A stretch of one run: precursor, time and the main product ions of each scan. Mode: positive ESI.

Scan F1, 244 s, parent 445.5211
> pic 127.1203 / 7
> pic 131.0151 / 8
> pic 133.0703 / 100
> pic 134.1167 / 13
> pic 145.0586 / 41
> pic 163.0740 / 8
> pic 171.1671 / 18
> pic 177.1295 / 55
> pic 179.0623 / 5
> pic 189.0219 / 40
> pic 190.1080 / 12
> pic 195.0747 / 25
> pic 207.0646 / 10
> pic 215.0036 / 41
> pic 216.1169 / 6
> pic 221.0789 / 15
> pic 239.0920 / 51
> pic 240.0502 / 8
> pic 251.0923 / 73
> pic 252.0624 / 11
> pic 269.2447 / 4
> pic 277.0286 / 9
> pic 283.0724 / 11
> pic 295.0918 / 35
> pic 313.1346 / 7
> pic 327.1374 / 7
> pic 339.1274 / 23
> pic 340.1579 / 8
> pic 357.1926 / 43
> pic 358.1116 / 5
> pic 382.8724 / 9
> pic 383.1426 / 9
> pic 401.1859 / 74
> pic 402.1013 / 10
> pic 427.0556 / 11
> pic 429.2185 / 8

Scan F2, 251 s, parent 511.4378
> pic 160.9899 / 9
> pic 168.9261 / 2
> pic 195.9907 / 4
> pic 200.0530 / 12
> pic 217.1154 / 4
> pic 237.1156 / 20
> pic 264.0530 / 17
> pic 273.1157 / 5
> pic 287.0842 / 4
> pic 291.9905 / 19
> pic 305.1471 / 8
> pic 311.8970 / 6
> pic 317.1466 / 3
> pic 335.0232 / 9
> pic 335.2811 / 5
> pic 361.1361 / 18
> pic 362.2404 / 9
> pic 379.0965 / 7
> pic 380.1457 / 2
> pic 405.1797 / 29
> pic 407.1155 / 10
> pic 423.1861 / 46
> pic 437.1784 / 17
> pic 449.1741 / 14
> pic 449.3397 / 11
> pic 467.2227 / 100
> pic 468.3299 / 24
> pic 469.3342 / 20
> pic 472.1174 / 3
> pic 477.1155 / 6
> pic 488.1786 / 6
> pic 492.2388 / 2
> pic 493.1948 / 17

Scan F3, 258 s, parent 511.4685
> pic 154.8032 / 23
> pic 203.2095 / 13
> pic 214.9590 / 7
> pic 243.9904 / 3
> pic 259.0841 / 12
> pic 262.1470 / 15
> pic 267.8149 / 11
> pic 302.1504 / 37
> pic 303.1783 / 5
> pic 349.1782 / 17
> pic 361.0219 / 5
> pic 378.8971 / 6
> pic 379.1186 / 14
> pic 380.0500 / 1
> pic 405.1770 / 5
> pic 407.9580 / 4
> pic 423.1381 / 18
> pic 429.9905 / 13
> pic 431.1470 / 21
> pic 438.1019 / 9
> pic 439.0533 / 11
> pic 442.1154 / 8
> pic 450.0845 / 11
> pic 467.2311 / 100
> pic 468.2049 / 2
> pic 469.4282 / 16
> pic 474.0533 / 6
> pic 476.5521 / 5
> pic 492.2697 / 5
> pic 493.2620 / 28
> pic 494.2134 / 6
> pic 495.1137 / 4

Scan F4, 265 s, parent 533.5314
> pic 171.1352 / 30
> pic 176.9660 / 26
> pic 177.1065 / 8
> pic 179.1129 / 7
> pic 188.0925 / 8
> pic 189.0970 / 7
> pic 207.0222 / 13
> pic 215.1389 / 35
> pic 220.8373 / 17
> pic 221.0717 / 20
> pic 233.0943 / 14
> pic 239.1652 / 39
> pic 251.0547 / 28
> pic 265.0691 / 19
> pic 283.0999 / 11
> pic 284.1115 / 9
> pic 294.8727 / 12
> pic 295.1917 / 24
> pic 296.1716 / 7
> pic 296.9907 / 7
> pic 308.9365 / 11
> pic 327.0958 / 8
> pic 339.1259 / 37
> pic 340.1479 / 12
> pic 371.1966 / 8
> pic 382.7408 / 8
> pic 383.2127 / 11
> pic 401.1892 / 14
> pic 427.2006 / 39
> pic 428.3210 / 8
> pic 445.2205 / 25
> pic 450.9284 / 7
> pic 488.9673 / 9
> pic 489.2435 / 100
> pic 490.2184 / 9
> pic 490.3716 / 9

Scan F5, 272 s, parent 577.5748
> pic 177.0648 / 52
> pic 189.0732 / 25
> pic 195.1158 / 14
> pic 196.0220 / 16
> pic 215.0523 / 59
> pic 221.0974 / 88
> pic 230.9907 / 36
> pic 232.9910 / 29
> pic 239.9337 / 30
> pic 258.8805 / 21
> pic 259.0251 / 13
> pic 264.9286 / 26
> pic 274.9783 / 21
> pic 277.0849 / 42
> pic 283.1534 / 75
> pic 295.1029 / 96
> pic 313.1223 / 51
> pic 327.1467 / 13
> pic 338.9995 / 20
> pic 340.2332 / 10
> pic 357.1644 / 13
> pic 357.9928 / 9
> pic 383.1545 / 55
> pic 427.1998 / 54
> pic 445.1783 / 11
> pic 464.1132 / 10
> pic 471.1856 / 46
> pic 472.0847 / 28
> pic 489.2352 / 64
> pic 515.4332 / 21
> pic 516.2780 / 13
> pic 523.0631 / 16
> pic 533.1942 / 100
> pic 533.4172 / 21
> pic 534.1698 / 15
> pic 559.1856 / 44

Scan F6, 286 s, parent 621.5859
> pic 174.8954 / 15
> pic 177.0298 / 29
> pic 215.0582 / 52
> pic 216.1960 / 13
> pic 221.1086 / 39
> pic 233.1107 / 17
> pic 235.1821 / 13
> pic 236.0531 / 19
> pic 239.0706 / 56
> pic 251.0399 / 22
> pic 258.9882 / 20
> pic 283.0841 / 38
> pic 295.1343 / 21
> pic 321.8351 / 13
> pic 327.1990 / 16
> pic 338.9937 / 16
> pic 339.1749 / 39
> pic 340.1352 / 20
> pic 351.2722 / 16
> pic 354.0840 / 16
> pic 383.1660 / 48
> pic 415.1475 / 15
> pic 427.1281 / 16
> pic 429.1780 / 15
> pic 489.1767 / 15
> pic 490.1802 / 13
> pic 515.1760 / 27
> pic 527.1417 / 27
> pic 533.2728 / 63
> pic 534.0457 / 23
> pic 561.4355 / 18
> pic 562.0791 / 34
> pic 577.3301 / 100
> pic 602.8978 / 12
> pic 603.2142 / 32
> pic 605.2092 / 16

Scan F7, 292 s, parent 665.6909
> pic 195.1085 / 28
> pic 215.0445 / 27
> pic 221.0728 / 45
> pic 231.1116 / 15
> pic 233.1224 / 17
> pic 239.0524 / 29
> pic 239.2299 / 23
> pic 259.0414 / 27
> pic 261.0223 / 19
> pic 283.0942 / 26
> pic 295.0063 / 41
> pic 296.7719 / 14
> pic 327.2024 / 36
> pic 338.9968 / 37
> pic 339.1815 / 18
> pic 371.1344 / 23
> pic 383.0921 / 65
> pic 385.1962 / 21
> pic 427.1781 / 67
> pic 445.2304 / 18
> pic 455.4594 / 20
> pic 471.1945 / 57
> pic 489.2104 / 29
> pic 490.2151 / 19
> pic 500.0764 / 23
> pic 515.2021 / 24
> pic 533.2803 / 38
> pic 559.2321 / 32
> pic 577.2533 / 100
> pic 578.2161 / 30
> pic 603.6446 / 23
> pic 608.5834 / 21
> pic 621.2375 / 85
> pic 622.2874 / 41
> pic 646.8772 / 17
> pic 647.2376 / 43

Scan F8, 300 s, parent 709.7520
> pic 215.0818 / 89
> pic 239.0686 / 70
> pic 259.1294 / 29
> pic 283.1709 / 65
> pic 302.9152 / 22
> pic 308.2099 / 21
> pic 309.0619 / 44
> pic 327.0870 / 38
> pic 328.0338 / 24
> pic 339.1020 / 22
> pic 371.2412 / 50
> pic 383.1920 / 76
> pic 402.1504 / 22
> pic 411.0323 / 19
> pic 427.0571 / 25
> pic 427.3051 / 25
> pic 430.1112 / 20
> pic 444.0230 / 32
> pic 459.1137 / 24
> pic 471.2966 / 46
> pic 489.2433 / 40
> pic 515.2917 / 42
> pic 530.1475 / 18
> pic 533.2631 / 20
> pic 535.3658 / 22
> pic 577.0554 / 33
> pic 603.1794 / 52
> pic 621.3327 / 100
> pic 645.0776 / 31
> pic 645.4023 / 25
> pic 646.8782 / 24
> pic 665.2020 / 63
> pic 665.3519 / 28
> pic 684.1476 / 23
> pic 690.3365 / 19
> pic 691.1301 / 22

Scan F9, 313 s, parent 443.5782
> pic 133.0657 / 95
> pic 134.1043 / 17
> pic 145.0533 / 38
> pic 148.0363 / 44
> pic 169.9815 / 20
> pic 177.0540 / 52
> pic 179.0465 / 17
> pic 189.0541 / 21
> pic 192.0149 / 60
> pic 195.0773 / 47
> pic 208.1469 / 23
> pic 214.0803 / 69
> pic 215.0923 / 21
> pic 221.1003 / 34
> pic 236.0063 / 100
> pic 239.0552 / 50
> pic 258.1425 / 32
> pic 280.1156 / 50
> pic 283.0258 / 28
> pic 283.2050 / 33
> pic 295.0974 / 41
> pic 302.3367 / 21
> pic 327.1356 / 88
> pic 339.1094 / 36
> pic 348.9907 / 17
> pic 371.0156 / 35
> pic 371.1967 / 21
> pic 383.1299 / 38
> pic 399.1499 / 51
> pic 415.2135 / 66
> pic 416.2292 / 17
> pic 421.2227 / 83
> pic 421.6748 / 25
> pic 426.9811 / 18
> pic 432.6655 / 17
> pic 433.1027 / 29

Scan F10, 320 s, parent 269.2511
> pic 111.0972 / 9
> pic 119.0773 / 3
> pic 137.1762 / 2
> pic 138.9803 / 3
> pic 139.9643 / 3
> pic 141.0632 / 34
> pic 142.0544 / 2
> pic 159.1011 / 4
> pic 163.1131 / 2
> pic 165.0736 / 21
> pic 165.9952 / 3
> pic 173.0396 / 3
> pic 174.1382 / 3
> pic 175.0424 / 8
> pic 177.0518 / 2
> pic 179.0662 / 7
> pic 181.0307 / 7
> pic 189.1580 / 5
> pic 191.0135 / 4
> pic 195.0193 / 5
> pic 201.0479 / 3
> pic 205.1182 / 6
> pic 207.0281 / 51
> pic 208.0638 / 5
> pic 209.0354 / 74
> pic 209.9680 / 3
> pic 219.0698 / 18
> pic 223.9739 / 3
> pic 225.0724 / 34
> pic 226.0264 / 6
> pic 233.0278 / 25
> pic 234.1955 / 4
> pic 236.9425 / 3
> pic 249.0952 / 3
> pic 251.0905 / 100
> pic 252.1174 / 8

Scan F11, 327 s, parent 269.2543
> pic 111.1160 / 4
> pic 139.0100 / 6
> pic 141.0280 / 38
> pic 147.1005 / 3
> pic 148.0660 / 2
> pic 149.0334 / 4
> pic 159.0139 / 3
> pic 163.0186 / 4
> pic 165.0515 / 16
> pic 167.1247 / 4
> pic 173.0809 / 5
> pic 174.0119 / 3
> pic 175.0796 / 10
> pic 177.0662 / 7
> pic 179.0692 / 5
> pic 180.9971 / 4
> pic 183.0266 / 3
> pic 185.0659 / 12
> pic 191.1354 / 4
> pic 195.0816 / 5
> pic 205.1226 / 6
> pic 207.0748 / 56
> pic 208.0320 / 6
> pic 209.0583 / 61
> pic 210.0111 / 6
> pic 219.0463 / 23
> pic 219.9933 / 3
> pic 223.0505 / 4
> pic 224.1578 / 4
> pic 225.0835 / 34
> pic 233.0928 / 36
> pic 234.0384 / 5
> pic 237.0136 / 4
> pic 249.1364 / 5
> pic 251.0714 / 100
> pic 252.0677 / 10

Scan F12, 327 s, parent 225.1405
> pic 105.0224 / 4
> pic 107.1456 / 2
> pic 109.0750 / 14
> pic 113.1040 / 40
> pic 123.0417 / 6
> pic 131.0769 / 4
> pic 133.0602 / 11
> pic 137.0886 / 31
> pic 139.0493 / 30
> pic 144.9592 / 5
> pic 146.9905 / 22
> pic 151.0714 / 17
> pic 152.1695 / 11
> pic 162.9580 / 1
> pic 164.0208 / 3
> pic 165.0203 / 69
> pic 166.0210 / 2
> pic 167.0335 / 11
> pic 168.0204 / 1
> pic 169.1457 / 2
> pic 175.0335 / 8
> pic 175.2187 / 1
> pic 179.0134 / 29
> pic 181.1454 / 1
> pic 183.2094 / 2
> pic 189.1455 / 2
> pic 204.9901 / 25
> pic 207.0416 / 100
> pic 209.0531 / 16

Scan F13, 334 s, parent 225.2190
> pic 105.1347 / 7
> pic 109.0732 / 10
> pic 111.0909 / 9
> pic 113.0642 / 22
> pic 123.0649 / 10
> pic 129.0218 / 8
> pic 133.0692 / 6
> pic 137.0633 / 29
> pic 147.0529 / 22
> pic 149.0858 / 10
> pic 151.0434 / 10
> pic 151.9862 / 7
> pic 153.0191 / 4
> pic 158.9907 / 5
> pic 165.0584 / 58
> pic 166.8873 / 9
> pic 172.9706 / 6
> pic 175.0204 / 16
> pic 177.0078 / 19
> pic 179.0850 / 59
> pic 181.0217 / 45
> pic 183.0672 / 18
> pic 191.9738 / 20
> pic 192.1391 / 10
> pic 192.9659 / 15
> pic 195.1109 / 4
> pic 205.0254 / 58
> pic 206.0156 / 11
> pic 207.0553 / 100
> pic 222.8792 / 5

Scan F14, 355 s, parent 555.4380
> pic 273.0381 / 15
> pic 289.0496 / 87
> pic 290.0220 / 24
> pic 329.1824 / 11
> pic 331.0692 / 12
> pic 361.0113 / 26
> pic 362.1516 / 13
> pic 377.8969 / 16
> pic 379.1224 / 23
> pic 403.9281 / 14
> pic 405.1489 / 35
> pic 424.2781 / 13
> pic 439.1468 / 21
> pic 440.0243 / 11
> pic 441.9864 / 18
> pic 448.0882 / 16
> pic 449.1469 / 12
> pic 456.1342 / 21
> pic 462.1378 / 17
> pic 467.1863 / 15
> pic 473.2824 / 23
> pic 474.2350 / 21
> pic 490.0102 / 14
> pic 490.9488 / 19
> pic 493.1950 / 41
> pic 495.0093 / 21
> pic 511.3275 / 100
> pic 513.3547 / 17
> pic 514.1178 / 23
> pic 518.0575 / 21
> pic 519.1492 / 33
> pic 525.0555 / 13
> pic 536.1045 / 30
> pic 537.0234 / 11
> pic 537.2162 / 21
> pic 537.9844 / 13

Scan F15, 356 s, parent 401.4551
> pic 133.0949 / 9
> pic 147.0773 / 4
> pic 171.0774 / 4
> pic 173.0448 / 6
> pic 185.0939 / 4
> pic 195.0312 / 4
> pic 205.1195 / 8
> pic 213.0646 / 5
> pic 215.1245 / 5
> pic 217.1579 / 7
> pic 219.0742 / 6
> pic 235.1232 / 5
> pic 247.0679 / 6
> pic 249.1212 / 5
> pic 257.2233 / 5
> pic 273.0946 / 5
> pic 277.2238 / 5
> pic 281.1732 / 4
> pic 283.1701 / 4
> pic 295.1379 / 4
> pic 297.1138 / 4
> pic 301.2442 / 4
> pic 311.1930 / 4
> pic 313.0054 / 4
> pic 319.3220 / 5
> pic 327.0446 / 6
> pic 337.1683 / 12
> pic 347.1996 / 7
> pic 353.1891 / 4
> pic 355.2335 / 15
> pic 356.1393 / 4
> pic 365.2297 / 35
> pic 366.2775 / 12
> pic 382.1291 / 6
> pic 383.2064 / 100
> pic 384.1824 / 31

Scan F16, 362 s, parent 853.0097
> pic 380.2561 / 3
> pic 381.3618 / 1
> pic 398.3603 / 20
> pic 399.3286 / 5
> pic 560.3383 / 3
> pic 706.4444 / 100
> pic 707.3958 / 52
> pic 708.4051 / 10
> pic 850.5192 / 1

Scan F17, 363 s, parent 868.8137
> pic 284.9908 / 2
> pic 313.0553 / 2
> pic 327.2407 / 2
> pic 365.2094 / 3
> pic 366.3375 / 5
> pic 380.2419 / 5
> pic 381.3413 / 4
> pic 382.2406 / 5
> pic 398.2939 / 50
> pic 399.3047 / 26
> pic 400.2096 / 3
> pic 501.1468 / 2
> pic 545.1352 / 5
> pic 560.3934 / 3
> pic 575.8968 / 4
> pic 659.1176 / 3
> pic 664.0883 / 7
> pic 706.4297 / 100
> pic 707.3777 / 35
> pic 707.6362 / 3
> pic 708.4069 / 23
> pic 722.4020 / 90
> pic 722.5648 / 8
> pic 722.8308 / 3
> pic 723.4056 / 49
> pic 723.8486 / 2
> pic 724.3171 / 6
> pic 764.4284 / 5
> pic 821.3030 / 2
> pic 830.3066 / 2
> pic 836.4290 / 2
> pic 848.4904 / 4
> pic 849.9301 / 3
> pic 850.4802 / 6
> pic 851.4730 / 2
> pic 866.4907 / 4

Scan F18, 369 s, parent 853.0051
> pic 380.2019 / 1
> pic 381.2472 / 1
> pic 398.3230 / 23
> pic 399.3195 / 7
> pic 560.3423 / 3
> pic 706.4349 / 100
> pic 707.4276 / 58
> pic 708.4171 / 9

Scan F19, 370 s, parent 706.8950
> pic 366.2547 / 3
> pic 380.3391 / 7
> pic 381.3217 / 6
> pic 398.3262 / 53
> pic 399.3301 / 12
> pic 400.2928 / 1
> pic 423.9497 / 2
> pic 442.1335 / 1
> pic 457.3144 / 1
> pic 560.3218 / 100
> pic 561.3397 / 43
> pic 562.3369 / 9
> pic 563.3937 / 2
> pic 583.9594 / 2
> pic 674.1613 / 2
> pic 687.2382 / 2

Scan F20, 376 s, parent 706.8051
> pic 273.0749 / 13
> pic 274.0447 / 3
> pic 327.2623 / 3
> pic 380.3567 / 10
> pic 381.2766 / 6
> pic 398.3547 / 44
> pic 399.3531 / 9
> pic 400.2539 / 3
> pic 401.0060 / 4
> pic 425.1018 / 2
> pic 455.0256 / 6
> pic 455.9580 / 7
> pic 457.0291 / 8
> pic 481.0608 / 2
> pic 522.8625 / 3
> pic 523.1594 / 3
> pic 528.3632 / 3
> pic 560.3646 / 100
> pic 561.3387 / 28
> pic 561.5185 / 4
> pic 562.2284 / 4
> pic 562.4553 / 3
> pic 565.1077 / 13
> pic 572.9448 / 2
> pic 581.1202 / 2
> pic 613.2430 / 4
> pic 637.0253 / 3
> pic 658.9807 / 3
> pic 668.9261 / 3
> pic 673.0764 / 4
> pic 680.9619 / 2
> pic 687.1027 / 3
> pic 688.3041 / 6
> pic 689.1796 / 3
> pic 689.4400 / 4
> pic 704.2921 / 6

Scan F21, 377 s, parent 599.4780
> pic 205.0841 / 7
> pic 277.8968 / 5
> pic 321.0402 / 6
> pic 330.9594 / 5
> pic 347.0264 / 7
> pic 348.0555 / 7
> pic 349.0857 / 8
> pic 350.0391 / 7
> pic 351.0367 / 8
> pic 351.9539 / 5
> pic 365.0650 / 7
> pic 395.0653 / 5
> pic 423.2271 / 7
> pic 437.2013 / 8
> pic 461.0856 / 6
> pic 464.1780 / 5
> pic 467.0896 / 5
> pic 471.1169 / 5
> pic 472.5451 / 5
> pic 472.7742 / 8
> pic 474.1122 / 6
> pic 479.2060 / 6
> pic 493.2008 / 6
> pic 495.9713 / 5
> pic 511.1877 / 6
> pic 537.2552 / 8
> pic 552.0998 / 6
> pic 554.0814 / 100
> pic 555.1400 / 29
> pic 562.1073 / 8
> pic 564.0535 / 9
> pic 572.0803 / 14
> pic 580.5642 / 5
> pic 581.0363 / 14
> pic 581.4375 / 7
> pic 583.2349 / 6

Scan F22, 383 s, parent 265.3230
> pic 135.0878 / 3
> pic 139.0471 / 10
> pic 159.1377 / 2
> pic 163.1345 / 1
> pic 175.1063 / 5
> pic 177.1006 / 4
> pic 191.0783 / 4
> pic 203.0851 / 100
> pic 204.0757 / 12
> pic 214.9963 / 2
> pic 219.0244 / 3
> pic 220.1228 / 1
> pic 247.0526 / 91
> pic 248.0424 / 9

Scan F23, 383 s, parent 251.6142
> pic 109.0819 / 3
> pic 111.0508 / 15
> pic 127.9022 / 5
> pic 135.0894 / 4
> pic 136.9729 / 5
> pic 139.0544 / 100
> pic 139.8679 / 4
> pic 140.0676 / 3
> pic 145.0187 / 9
> pic 147.1294 / 5
> pic 148.9657 / 5
> pic 157.1185 / 4
> pic 158.0633 / 6
> pic 159.0822 / 4
> pic 159.9906 / 3
> pic 161.0373 / 5
> pic 166.9410 / 9
> pic 168.0233 / 16
> pic 169.0339 / 3
> pic 173.0470 / 25
> pic 174.0470 / 8
> pic 177.0388 / 14
> pic 178.1265 / 4
> pic 189.0717 / 7
> pic 190.0656 / 6
> pic 191.0408 / 15
> pic 192.9576 / 4
> pic 195.0058 / 4
> pic 201.0475 / 8
> pic 205.0612 / 35
> pic 207.0157 / 11
> pic 208.0783 / 5
> pic 209.0524 / 27
> pic 219.0811 / 4
> pic 221.1090 / 8
> pic 233.0792 / 67

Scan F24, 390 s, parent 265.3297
> pic 125.0832 / 3
> pic 131.0160 / 1
> pic 135.0629 / 2
> pic 139.0225 / 10
> pic 141.1822 / 1
> pic 153.0222 / 1
> pic 154.0694 / 2
> pic 159.0410 / 2
> pic 175.0807 / 3
> pic 177.0501 / 6
> pic 187.0388 / 1
> pic 188.1046 / 1
> pic 191.0177 / 4
> pic 203.0394 / 100
> pic 204.0826 / 8
> pic 205.1119 / 1
> pic 214.9023 / 2
> pic 219.0689 / 4
> pic 223.1469 / 1
> pic 246.0101 / 1
> pic 247.0374 / 79
> pic 248.0522 / 18

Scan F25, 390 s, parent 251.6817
> pic 111.1397 / 8
> pic 131.0939 / 7
> pic 139.0317 / 32
> pic 141.0896 / 25
> pic 142.0595 / 3
> pic 145.0750 / 4
> pic 147.1137 / 3
> pic 151.0624 / 4
> pic 157.0357 / 3
> pic 159.0197 / 2
> pic 163.0488 / 3
> pic 167.0125 / 5
> pic 168.1148 / 3
> pic 169.1336 / 2
> pic 173.0748 / 5
> pic 174.0892 / 7
> pic 175.0993 / 5
> pic 177.1115 / 6
> pic 181.1442 / 3
> pic 182.0527 / 3
> pic 189.0435 / 3
> pic 191.0610 / 6
> pic 192.0693 / 2
> pic 195.0571 / 6
> pic 203.0623 / 3
> pic 205.0718 / 21
> pic 206.0385 / 4
> pic 207.0819 / 4
> pic 208.0697 / 19
> pic 209.0802 / 54
> pic 210.0976 / 3
> pic 219.0536 / 12
> pic 221.0947 / 6
> pic 232.0779 / 2
> pic 233.0991 / 100
> pic 234.0525 / 10

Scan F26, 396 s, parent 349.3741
> pic 185.0871 / 2
> pic 197.0729 / 1
> pic 203.0516 / 2
> pic 215.0834 / 1
> pic 220.1145 / 3
> pic 221.0972 / 7
> pic 236.0646 / 1
> pic 251.1532 / 3
> pic 265.0707 / 1
> pic 279.1084 / 3
> pic 280.0908 / 29
> pic 281.0753 / 100
> pic 282.0902 / 18
> pic 313.0916 / 1
> pic 331.1519 / 3
> pic 332.1224 / 1

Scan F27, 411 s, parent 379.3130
> pic 163.1377 / 1
> pic 195.0844 / 1
> pic 197.0267 / 2
> pic 205.1565 / 1
> pic 218.0567 / 2
> pic 220.0732 / 15
> pic 221.0530 / 3
> pic 237.1117 / 2
> pic 278.1696 / 2
> pic 279.0721 / 100
> pic 280.0490 / 17
> pic 281.0786 / 2
> pic 310.0798 / 3
> pic 311.1389 / 16
> pic 312.1085 / 2
> pic 332.1030 / 1
> pic 335.0873 / 1
> pic 343.2340 / 2
> pic 343.9550 / 2
> pic 347.1724 / 18
> pic 348.1389 / 3
> pic 354.2719 / 2
> pic 355.0530 / 2
> pic 355.7101 / 1
> pic 361.0074 / 2
> pic 362.0934 / 1

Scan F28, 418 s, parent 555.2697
> pic 173.1606 / 18
> pic 233.1122 / 16
> pic 235.0525 / 18
> pic 258.9605 / 15
> pic 302.9966 / 14
> pic 305.0066 / 14
> pic 310.9587 / 35
> pic 312.0430 / 20
> pic 320.9410 / 100
> pic 388.0531 / 14
> pic 401.1466 / 12
> pic 423.2536 / 17
> pic 434.2685 / 17
> pic 449.1638 / 22
> pic 462.0970 / 12
> pic 467.1652 / 22
> pic 470.1154 / 16
> pic 475.9910 / 19
> pic 491.1078 / 11
> pic 493.2124 / 29
> pic 494.1350 / 15
> pic 511.2586 / 60
> pic 512.2079 / 12
> pic 517.1371 / 66
> pic 518.2175 / 65
> pic 519.0384 / 21
> pic 519.2366 / 14
> pic 520.1609 / 16
> pic 524.1340 / 43
> pic 525.2941 / 14
> pic 535.0786 / 44
> pic 536.0853 / 90
> pic 536.2844 / 23
> pic 537.1440 / 36
> pic 538.1271 / 32
> pic 539.2773 / 15

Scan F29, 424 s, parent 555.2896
> pic 198.8033 / 16
> pic 241.9280 / 16
> pic 251.0624 / 19
> pic 298.1155 / 14
> pic 301.0790 / 12
> pic 305.1774 / 22
> pic 339.0686 / 40
> pic 343.8970 / 18
> pic 347.1261 / 16
> pic 359.1788 / 14
> pic 384.1169 / 16
> pic 391.2018 / 12
> pic 405.1425 / 15
> pic 423.1400 / 20
> pic 443.0973 / 33
> pic 457.1365 / 12
> pic 471.8745 / 23
> pic 476.1830 / 13
> pic 479.0819 / 12
> pic 492.0062 / 26
> pic 493.0796 / 37
> pic 501.0457 / 24
> pic 510.0946 / 19
> pic 510.6644 / 14
> pic 510.9069 / 12
> pic 511.2462 / 100
> pic 513.1091 / 26
> pic 518.0653 / 25
> pic 519.0208 / 47
> pic 524.4924 / 12
> pic 535.1503 / 29
> pic 536.1064 / 44
> pic 537.1118 / 34
> pic 537.9863 / 22
> pic 538.2286 / 35
> pic 553.1163 / 12

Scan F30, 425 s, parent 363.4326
> pic 123.1328 / 1
> pic 157.1573 / 1
> pic 159.0104 / 1
> pic 175.0959 / 2
> pic 185.0234 / 2
> pic 187.0641 / 1
> pic 203.0503 / 3
> pic 207.1172 / 1
> pic 217.0887 / 2
> pic 221.0059 / 1
> pic 233.1652 / 2
> pic 234.0358 / 24
> pic 235.0856 / 14
> pic 247.1748 / 1
> pic 259.0530 / 1
> pic 265.1884 / 5
> pic 295.0573 / 100
> pic 296.0623 / 11
> pic 302.0272 / 1
> pic 313.1853 / 1
> pic 327.1356 / 5
> pic 331.1458 / 2
> pic 334.6781 / 1
> pic 345.1487 / 5
> pic 346.2269 / 2

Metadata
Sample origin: Fungi
Acquired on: amaZon X
Preparation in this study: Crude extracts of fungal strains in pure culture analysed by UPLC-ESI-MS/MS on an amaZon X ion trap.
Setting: root endosphere isolate
Method: UPLC-ESI-MS/MS, amaZon X
Material: crude extract of pure fungal culture
Project: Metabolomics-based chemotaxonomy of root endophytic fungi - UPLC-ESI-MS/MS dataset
